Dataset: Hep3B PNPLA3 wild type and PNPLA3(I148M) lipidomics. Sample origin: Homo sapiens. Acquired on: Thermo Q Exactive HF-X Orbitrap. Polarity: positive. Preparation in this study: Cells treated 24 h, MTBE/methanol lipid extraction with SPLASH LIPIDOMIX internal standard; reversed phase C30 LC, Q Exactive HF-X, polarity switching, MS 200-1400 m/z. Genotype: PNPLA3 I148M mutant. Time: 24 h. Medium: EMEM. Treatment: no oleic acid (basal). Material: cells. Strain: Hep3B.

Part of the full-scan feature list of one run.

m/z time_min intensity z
788.6815 14.38 7.8e6 1
788.7002 14.38 5.5e6 1
1577.2304 14.38 4.4e6 1
1602.2399 14.38 3.3e6 -
756.6350 14.38 3.3e6 -
794.5670 14.38 3.2e6 1
1604.2446 14.38 1.4e6 -
1586.2070 14.38 1.3e6 1
778.6153 14.38 9.5e5 -
858.6681 14.38 8.9e5 -
1598.2069 14.38 8.9e5 -
867.6560 14.38 7.6e5 -
833.6508 14.40 5.3e6 1
631.5652 14.40 4.8e6 1
782.1772 14.40 3.1e6 -
1550.2104 14.40 2.9e6 1
788.7501 14.40 1.5e6 -
807.8725 14.40 1.3e6 -
768.7949 14.40 1.3e6 -
756.4790 14.40 1.2e6 -
1524.1915 14.40 7.3e5 -
764.5655 14.40 7.2e5 -
1391.1037 14.40 7.0e5 1
800.5547 14.41 1.5e6 1
1544.1565 14.41 1.4e6 1
821.4723 14.41 1.2e6 -
811.7538 14.41 8.7e5 -
598.5402 14.41 8.7e5 -
203.6545 14.41 6.8e5 -
413.7848 14.41 6.0e5 -
789.0253 14.43 1.1e6 -
1572.1872 14.43 8.1e5 -
1530.1467 14.43 6.8e5 -
1518.1451 14.44 2.6e6 1
796.1474 14.44 1.5e6 -
783.1697 14.44 1.4e6 -
766.6127 14.44 1.2e6 -
624.5550 14.44 7.8e5 -
1582.1730 14.44 7.4e5 -
1560.1926 14.46 4.8e6 1
789.6537 14.46 4.5e6 -
1508.1609 14.46 3.2e6 1
795.1331 14.46 3.1e6 -
1603.2443 14.46 3.0e6 -
214.3963 14.46 1.9e6 -
752.5715 14.46 1.5e6 -
740.6377 14.46 1.1e6 -
1563.1970 14.47 1.2e6 -
830.6476 14.47 9.2e5 -
748.5353 14.47 6.9e5 -
1576.2251 14.49 4.6e6 -
808.6653 14.49 3.0e6 1
789.5332 14.49 2.2e6 -
1556.1584 14.49 1.3e6 1
1514.1116 14.49 1.2e6 1
830.5213 14.49 9.6e5 -
302.7929 14.49 7.9e5 -
789.2128 14.49 6.9e5 -
792.6276 14.50 3.1e6 -
1583.1763 14.50 1.1e6 -
1568.1618 14.50 1.0e6 1
659.5967 14.50 1.0e6 -
1359.8479 14.52 2.3e6 -
778.5753 14.52 2.1e6 1
1337.8666 14.53 5.6e6 1
788.5292 14.53 3.9e6 -
1354.8931 14.53 3.0e6 1
825.6109 14.53 8.6e5 -
681.5805 14.53 8.3e5 -
1611.2096 14.53 7.4e5 -
659.5124 14.53 6.8e5 -
788.2166 14.55 9.9e5 -
936.6526 14.55 8.2e5 -
1360.8511 14.56 2.0e6 1
1598.2058 14.56 7.8e5 -
893.6089 14.58 1.5e6 -
1172.7635 14.58 9.3e5 1
811.0995 14.58 9.0e5 -
707.5406 14.58 8.8e5 -
872.5669 14.58 8.4e5 -
832.6544 14.59 2.6e6 -
800.1083 14.59 1.1e6 -
848.6160 14.61 4.0e6 1
892.6059 14.62 2.1e6 -
736.5753 14.62 9.4e5 -
858.6688 14.62 7.4e5 1
809.5864 14.62 7.0e5 -
806.6383 14.62 6.1e5 -
878.5854 14.64 1.2e6 1
753.6125 14.64 9.5e5 -
946.5717 14.64 8.9e5 -
644.5971 14.64 8.8e5 -
860.2517 14.64 6.3e5 1
820.5893 14.65 8.2e5 -
807.8765 14.65 6.5e5 -
565.5663 14.67 6.0e6 1
766.5736 14.68 8.0e5 -
782.6530 14.71 2.4e6 1
655.5644 14.71 1.2e6 1
1120.7702 14.71 1.0e6 1
